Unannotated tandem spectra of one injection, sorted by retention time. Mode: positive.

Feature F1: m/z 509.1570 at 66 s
strong (>30%): 251.068 281.081 299.092
medium (5-30%): 105.031 167.069 242.099 252.073 259.101 265.084 265.153 282.083 287.074 289.090 345.240

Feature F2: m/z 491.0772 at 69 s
strong (>30%): 105.034 229.085 243.100 245.116 251.068 259.090 260.099 265.085 334.048
medium (5-30%): 106.037 177.053 261.056 267.101 441.019

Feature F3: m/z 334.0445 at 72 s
strong (>30%): 105.033
medium (5-30%): 106.037 123.044 147.032 155.068 279.052 297.061 319.044
weak (<5%): 77.038 197.012 248.992

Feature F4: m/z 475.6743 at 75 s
strong (>30%): 229.086 245.118 251.068 322.214
medium (5-30%): 105.033 123.043 177.055 230.089 234.115 269.080 297.063 305.185 323.221
weak (<5%): 246.125

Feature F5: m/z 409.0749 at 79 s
strong (>30%): 136.060 177.055 409.074
medium (5-30%): 85.028 117.034 120.080 145.031 199.036 200.038 212.986 215.017 233.027 251.002 391.077

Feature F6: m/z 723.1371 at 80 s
strong (>30%): 177.055 337.052 409.075
medium (5-30%): 105.034 145.027 199.037 233.027 265.154 338.062 410.078 411.086
weak (<5%): 178.057

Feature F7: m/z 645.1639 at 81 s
strong (>30%): 331.101
medium (5-30%): 105.033 177.054 265.157 297.061 332.103 337.052
weak (<5%): 287.112 334.044

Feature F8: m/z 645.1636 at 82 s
strong (>30%): 331.101
medium (5-30%): 105.033 177.055 265.154 297.061 332.102 334.049 337.053
weak (<5%): 279.046

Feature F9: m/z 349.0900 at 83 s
strong (>30%): 349.089
weak (<5%): 88.038 95.085 98.977 103.066 116.066 127.042 177.034 177.053 204.063 241.061 249.159 286.047 347.263

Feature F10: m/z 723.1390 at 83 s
strong (>30%): 177.055 409.074
medium (5-30%): 145.029 199.035 233.026 265.157 337.055 365.121 410.077 411.090 412.092
weak (<5%): 178.058

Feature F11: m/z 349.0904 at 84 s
strong (>30%): 349.090
medium (5-30%): 104.070 105.033 109.031 167.106 177.057 187.059 190.086 270.098
weak (<5%): 110.975 121.031 145.053 204.067 207.053

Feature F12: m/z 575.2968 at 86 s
strong (>30%): 177.055 265.155
medium (5-30%): 105.034 145.028 178.060 266.157 345.240 557.287 575.297
weak (<5%): 155.118 259.097

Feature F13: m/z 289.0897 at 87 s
strong (>30%): 144.080 202.086 229.085 230.117 272.128 289.088
medium (5-30%): 105.034 172.076 200.073 203.093 244.132 251.072 260.126 267.001

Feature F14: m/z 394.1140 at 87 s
strong (>30%): 127.039 268.082
medium (5-30%): 109.030 124.040 128.045 145.030 177.054 250.074 265.151 269.086 394.115
weak (<5%): 392.120

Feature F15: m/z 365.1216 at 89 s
strong (>30%): 365.120
medium (5-30%): 145.027 163.062 177.055 346.266
weak (<5%): 86.032 86.106 103.037 123.083 127.037 151.073 173.072 185.122 201.121

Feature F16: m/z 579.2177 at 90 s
strong (>30%): 177.054 265.155
medium (5-30%): 145.028 178.058 266.158
weak (<5%): 248.128

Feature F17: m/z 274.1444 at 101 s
strong (>30%): 202.087 256.134 274.145
medium (5-30%): 144.081 172.076 203.090 224.106 226.086 257.138
weak (<5%): 176.072

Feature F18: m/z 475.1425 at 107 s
strong (>30%): 229.086 475.142
medium (5-30%): 185.042 230.090 245.119 251.067 371.132 431.152
weak (<5%): 214.061 269.096 287.072 369.151 389.140 432.156

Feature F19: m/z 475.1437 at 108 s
strong (>30%): 229.087 251.068 475.145
medium (5-30%): 177.056 185.044 189.053 213.052 230.089 245.118 269.084 287.075 369.158 431.155 473.167

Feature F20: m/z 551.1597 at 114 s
strong (>30%): 287.075
medium (5-30%): 145.029 177.055 288.078
weak (<5%): 373.129

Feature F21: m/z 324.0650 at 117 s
strong (>30%): 324.065
medium (5-30%): 152.016 160.006 178.029 203.027 221.038 239.071 271.096 281.080 285.112 297.112
weak (<5%): 204.035 282.078 299.097

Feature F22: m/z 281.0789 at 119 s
strong (>30%): 86.097 151.039 257.051 281.079
medium (5-30%): 98.973 103.041 120.077 139.076 152.047 177.062 218.081 224.809 251.088 266.054

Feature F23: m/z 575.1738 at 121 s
strong (>30%): 345.240 575.173
medium (5-30%): 81.031 125.057 177.056 243.171 346.242 349.140 350.146 572.253 573.250
weak (<5%): 163.041 163.152 229.084

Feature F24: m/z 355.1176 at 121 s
strong (>30%): 137.060 177.055 201.056 229.088 262.061 305.080 322.106 337.104 355.121
medium (5-30%): 175.038 219.081 242.065 250.061 307.099

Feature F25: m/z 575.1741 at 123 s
strong (>30%): 345.242 575.174
medium (5-30%): 81.031 125.057 243.174 346.241 349.142 572.251
weak (<5%): 177.052 378.094 403.179 572.108 572.166 573.252

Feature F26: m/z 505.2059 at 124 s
strong (>30%): 229.088 251.067 259.096 281.080
medium (5-30%): 177.056 201.054 245.121 260.099 265.083 299.093 325.106 459.203 503.117 505.210

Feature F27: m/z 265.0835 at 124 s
strong (>30%): 265.084
medium (5-30%): 93.073 98.975 116.070 120.082 135.120 143.091 145.027 149.061 152.108 167.115 177.054 178.061 221.047

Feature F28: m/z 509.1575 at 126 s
strong (>30%): 251.068 281.079
medium (5-30%): 177.057 188.071 242.117 252.076 260.128 265.083 269.078 282.082 299.087 300.097 326.114
weak (<5%): 325.110

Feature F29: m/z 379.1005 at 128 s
strong (>30%): 379.101
medium (5-30%): 156.085 257.082 313.146 335.105
weak (<5%): 91.052 117.074 147.086 154.065 219.060 245.087 258.120 271.088 371.099

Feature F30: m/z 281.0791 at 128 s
strong (>30%): 121.030 177.055 281.081
medium (5-30%): 81.032 127.038 130.051 145.027 149.058 169.001 178.061 188.089 194.082 235.026 259.086

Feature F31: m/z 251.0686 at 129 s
strong (>30%): 251.068
medium (5-30%): 125.026 188.032
weak (<5%): 87.010 109.029 120.085 146.052 164.077 171.077 181.025 183.067 193.083 193.126 195.096

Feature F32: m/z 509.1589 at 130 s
strong (>30%): 209.082 251.068 281.079
medium (5-30%): 149.060 177.054 181.089 207.066 210.084 252.074 265.084 267.102 269.077 282.081 299.091

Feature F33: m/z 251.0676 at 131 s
strong (>30%): 251.069
weak (<5%): 85.033 93.067 123.117 123.960 127.040 128.045 166.081 185.036 186.028 191.016 191.067 195.069 227.035

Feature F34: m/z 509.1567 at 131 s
strong (>30%): 177.055 207.064 209.081 251.067 281.079
medium (5-30%): 153.090 191.070 193.032 210.086 265.080 269.073 282.080 299.088 509.155

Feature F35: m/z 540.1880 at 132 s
strong (>30%): 209.081 281.078
medium (5-30%): 137.058 149.059 153.056 153.090 177.053 181.086 210.083 219.104 229.084 299.088
weak (<5%): 121.065 147.066

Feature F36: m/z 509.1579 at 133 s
strong (>30%): 209.081 251.068 281.079
medium (5-30%): 149.061 177.055 252.072 259.090 265.083 267.097 269.081 282.080 299.092 509.162
weak (<5%): 210.082

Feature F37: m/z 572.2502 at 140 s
strong (>30%): 81.031 243.173 345.241 569.220 569.315 572.248
medium (5-30%): 125.059 127.041 205.122 307.102 327.157 346.243 570.235 570.314

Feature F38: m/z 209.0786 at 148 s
strong (>30%): 209.081
medium (5-30%): 85.030 121.065 123.004 148.052 164.120 171.036 176.041 179.035 188.071
weak (<5%): 121.102 191.128 204.021 206.055

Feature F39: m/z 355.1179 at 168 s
strong (>30%): 137.058 147.048 201.054 277.087 290.061 305.080 337.108 353.155 355.113
medium (5-30%): 165.074 188.046 234.062 262.066 325.114

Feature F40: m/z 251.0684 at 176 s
strong (>30%): 251.069
medium (5-30%): 81.071 119.086 120.087 134.099 136.111 163.041 164.108 166.083 201.154 205.052 223.061 226.084 233.153

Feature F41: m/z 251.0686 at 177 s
strong (>30%): 136.111 251.068
medium (5-30%): 82.075 85.027 114.057 156.101 162.048 163.039 167.058 181.109 182.050 182.116 199.999 206.048

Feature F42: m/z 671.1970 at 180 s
strong (>30%): 177.055 201.054 355.118
medium (5-30%): 137.059 145.027 147.044 202.057 277.088 305.079 325.108 337.107 339.107 356.121 517.171

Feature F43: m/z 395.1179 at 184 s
strong (>30%): 153.018 273.077
medium (5-30%): 85.028 127.039 129.054 134.974 147.043 152.985 171.024 225.009 273.032 274.077 311.049 365.074

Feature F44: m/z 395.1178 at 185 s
strong (>30%): 153.018 273.075
medium (5-30%): 85.027 109.027 127.038 129.050 145.047 147.043 152.985 163.078 203.023 274.077 347.058 365.078

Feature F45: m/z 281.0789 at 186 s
strong (>30%): 281.080
medium (5-30%): 107.086 121.029 155.096 158.041 173.061 175.100 209.060 223.128 242.163 243.088 263.008 267.089 279.199

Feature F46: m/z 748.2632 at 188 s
strong (>30%): 181.049 191.071 209.081 417.155
medium (5-30%): 149.059 167.071 177.055 210.084 229.088 259.097 263.093 385.131 418.158 733.336

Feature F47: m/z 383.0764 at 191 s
strong (>30%): 105.033 313.145
medium (5-30%): 127.037 165.105 179.001 202.109 229.088 255.014 256.074 257.083 261.089 271.113 314.145 381.219

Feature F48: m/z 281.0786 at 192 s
strong (>30%): 247.134 281.082
medium (5-30%): 105.067 121.028 147.048 165.092 174.968 205.121 222.086 229.093 229.119 235.023 250.068 272.088

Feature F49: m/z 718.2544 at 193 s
strong (>30%): 151.040 177.055 191.070 209.081 387.145
medium (5-30%): 131.049 137.060 149.060 181.051 210.085 229.083 263.091 355.118 388.148

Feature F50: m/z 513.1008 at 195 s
strong (>30%): 177.055 337.054 513.105
medium (5-30%): 145.027 149.060 199.037 229.085 251.064 259.057 259.095 267.101 281.077 282.085 338.056

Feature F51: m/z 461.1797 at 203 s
strong (>30%): 147.045 229.087 230.088
medium (5-30%): 105.033 119.048 121.100 147.080 148.046 149.098 167.071 225.091 253.091 306.087 425.161

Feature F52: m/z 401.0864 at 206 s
strong (>30%): 105.033 399.196
medium (5-30%): 106.035 229.082 230.092 237.146 279.056 279.100
weak (<5%): 180.040 251.041 316.117

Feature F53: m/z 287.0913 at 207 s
strong (>30%): 153.019 161.058 229.085 287.093
medium (5-30%): 137.057 154.021 171.030 177.062 179.006 193.134 257.064 266.073 273.062 285.040

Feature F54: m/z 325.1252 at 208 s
strong (>30%): 325.126
weak (<5%): 201.053 213.055 239.069 240.081 241.046 253.102 255.062 259.096 271.096 285.111 293.077 297.112 323.148

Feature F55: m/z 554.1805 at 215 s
strong (>30%): 324.066 392.128 554.178
medium (5-30%): 105.034 137.024 163.048 204.035 221.040 222.041 229.087 278.059 325.068 327.160 393.122

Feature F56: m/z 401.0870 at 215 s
strong (>30%): 105.034
medium (5-30%): 77.038 123.042 151.039 207.068 229.089 382.185 384.080
weak (<5%): 184.056 205.083 289.139 339.093 381.112 383.078

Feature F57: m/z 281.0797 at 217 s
strong (>30%): 281.076
medium (5-30%): 121.099 123.080 131.092 137.063 145.029 174.067 175.025 189.091 203.066 222.096 243.053 243.101 279.158

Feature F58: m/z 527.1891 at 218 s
strong (>30%): 281.082 525.234 527.184
medium (5-30%): 123.081 229.089 265.082 266.090 267.099 268.103 277.181 427.182 481.244 487.194 488.198

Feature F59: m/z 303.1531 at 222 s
strong (>30%): 303.153
medium (5-30%): 294.149
weak (<5%): 86.096 193.134 197.023 226.147 249.051 256.105 265.109 280.152 281.141 285.139 288.148 290.084

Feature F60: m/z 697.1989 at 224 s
strong (>30%): 391.103
medium (5-30%): 137.059 303.156 333.058 343.053 361.055 376.074 389.131 392.108 441.075 694.189 695.203
weak (<5%): 177.052 337.100

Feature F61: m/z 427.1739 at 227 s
strong (>30%): 289.054 425.180
medium (5-30%): 203.049 245.063 290.055 427.175

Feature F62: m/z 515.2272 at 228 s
strong (>30%): 259.097 515.228
medium (5-30%): 145.027 149.093 177.056 213.092 229.089 239.149 243.098 337.112 441.200 459.201 460.195 487.197

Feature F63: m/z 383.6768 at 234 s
strong (>30%): 383.677
medium (5-30%): 313.144 368.674 374.670
weak (<5%): 107.048 216.120 257.094 266.070 304.135 314.149 360.674 369.170 369.680 375.174

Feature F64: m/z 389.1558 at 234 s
strong (>30%): 389.156
medium (5-30%): 130.066 170.058 183.064
weak (<5%): 161.097 162.064 219.032 307.101 325.128 349.135 353.192 362.183 377.187 387.151

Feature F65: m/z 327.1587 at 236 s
strong (>30%): 327.162
medium (5-30%): 183.079 239.069 241.052 255.064 259.097 271.096 285.113 297.112
weak (<5%): 155.086 201.052 226.066 286.112 312.134

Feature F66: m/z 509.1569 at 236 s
strong (>30%): 251.068 281.078
medium (5-30%): 252.069 265.085 266.085 269.076 282.081 289.057 299.089 507.219
weak (<5%): 177.056 243.111

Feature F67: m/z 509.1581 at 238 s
strong (>30%): 251.068 281.079
medium (5-30%): 265.084 269.078 282.083 299.091 507.224
weak (<5%): 165.090 252.070 283.084 289.059

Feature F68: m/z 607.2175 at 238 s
strong (>30%): 349.141 350.152 605.203 607.216
medium (5-30%): 177.056 243.172 301.076 345.240 383.125 384.114 408.121 410.136 569.196 604.202

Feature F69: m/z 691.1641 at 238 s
strong (>30%): 137.059 290.060 305.080 337.054 337.103 691.164
medium (5-30%): 201.054 234.068 235.075 277.093 306.083 322.088 325.111 338.114

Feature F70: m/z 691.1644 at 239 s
strong (>30%): 305.080 337.054 337.107 691.162
medium (5-30%): 137.061 201.058 263.069 277.086 290.060 292.073 293.078 306.084 307.097 419.750

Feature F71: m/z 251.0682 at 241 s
strong (>30%): 251.069
medium (5-30%): 107.090 195.064
weak (<5%): 81.068 97.022 105.034 136.114 150.031 153.051 157.057 187.026 192.054 225.141 229.093

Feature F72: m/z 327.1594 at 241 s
strong (>30%): 327.161
medium (5-30%): 211.074 217.045 239.071 241.051 255.065 259.103 271.098 297.111
weak (<5%): 183.080 203.034 229.089 241.084 325.128

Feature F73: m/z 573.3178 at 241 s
strong (>30%): 243.173 345.243 346.245 349.144
medium (5-30%): 81.029 125.056 169.058 183.100 251.066 327.159 350.143 438.718 439.216 571.283

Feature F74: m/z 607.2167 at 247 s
strong (>30%): 605.201 607.212
medium (5-30%): 345.242 346.245 349.142 350.141 351.215 352.220 408.115 410.134 411.141
weak (<5%): 151.036 229.084 281.075

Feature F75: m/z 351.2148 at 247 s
strong (>30%): 349.143 351.214
medium (5-30%): 306.095
weak (<5%): 119.085 137.061 245.044 315.088 333.205 349.203

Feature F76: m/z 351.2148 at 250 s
strong (>30%): 351.214
medium (5-30%): 317.096 349.145
weak (<5%): 122.053 123.056 147.049 163.041 189.067 202.020 285.114 294.094 305.085 349.059 349.195

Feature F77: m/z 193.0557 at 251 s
strong (>30%): 134.021 152.029 161.036 170.041 178.057
medium (5-30%): 76.094 101.057 123.963 129.028 138.035 142.047 165.052 177.056 180.056

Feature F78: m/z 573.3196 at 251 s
strong (>30%): 243.173 251.124 345.242 349.142
medium (5-30%): 81.031 125.059 177.053 229.083 244.174 327.161 343.197 346.251 349.100 571.216

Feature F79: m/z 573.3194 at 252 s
strong (>30%): 243.171 345.240 346.243 349.141
medium (5-30%): 81.030 125.058 147.114 177.054 229.089 251.065 251.126 301.073 570.223 571.224

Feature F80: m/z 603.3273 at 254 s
strong (>30%): 125.055 137.063 229.089 243.177 244.172 259.100 345.238 349.140
medium (5-30%): 81.069 123.119 147.044 187.075 471.181 601.166

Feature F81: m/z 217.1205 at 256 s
strong (>30%): 217.120
medium (5-30%): 152.031 174.033 202.026
weak (<5%): 115.050 143.026 146.035 161.033 162.137 163.077 170.040 173.065 199.143 203.031

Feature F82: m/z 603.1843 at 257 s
strong (>30%): 179.048 600.299 601.297 603.179
medium (5-30%): 81.031 125.057 162.022 243.173 275.201 293.211 308.093 345.241 346.243 408.122

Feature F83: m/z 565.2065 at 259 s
strong (>30%): 165.052 167.069 168.080 191.068 193.050 229.088 237.150 243.072 277.085 337.109 355.117 369.130 370.138 535.192

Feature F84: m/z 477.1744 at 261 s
strong (>30%): 251.069 477.174
medium (5-30%): 165.088 229.087 252.069 269.081 409.113
weak (<5%): 433.183

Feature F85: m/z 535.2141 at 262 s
strong (>30%): 535.216
medium (5-30%): 405.153 467.154
weak (<5%): 138.028 169.048 185.045 227.053 259.095 283.093 407.130 466.144 468.162 473.212 475.192

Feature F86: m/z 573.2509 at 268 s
strong (>30%): 573.252
medium (5-30%): 229.086 243.170 345.241 349.144
weak (<5%): 81.030 123.116 125.058 139.082 181.086 259.090 265.079 346.236 371.670

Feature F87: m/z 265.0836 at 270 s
strong (>30%): 265.085
medium (5-30%): 74.971 95.084 118.915 131.058 147.045 153.183 159.037 177.058 218.073 218.929 222.957 254.137 263.164

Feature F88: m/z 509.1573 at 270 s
strong (>30%): 251.068 281.080 396.191
medium (5-30%): 265.082 269.068 282.080 283.090 299.090 300.096 382.195 382.694 396.694 397.197
weak (<5%): 252.076

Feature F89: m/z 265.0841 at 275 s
strong (>30%): 81.037 107.066 120.083 133.090 135.118 177.044 179.073 200.045 200.065 221.278 226.117 229.088 248.134 263.163

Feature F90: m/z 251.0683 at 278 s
strong (>30%): 251.069
weak (<5%): 84.963 95.054 99.043 122.978 123.088 135.113 161.101 177.126 193.091 195.075 211.078 231.075 233.121

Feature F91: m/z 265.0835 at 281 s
strong (>30%): 265.081
medium (5-30%): 105.058 134.063 143.081 149.132 159.036 187.037 189.003 193.083 202.053 205.145 220.102 236.020 262.056

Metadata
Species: Citrus sinensis
Mass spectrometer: maXis 4G
Preparation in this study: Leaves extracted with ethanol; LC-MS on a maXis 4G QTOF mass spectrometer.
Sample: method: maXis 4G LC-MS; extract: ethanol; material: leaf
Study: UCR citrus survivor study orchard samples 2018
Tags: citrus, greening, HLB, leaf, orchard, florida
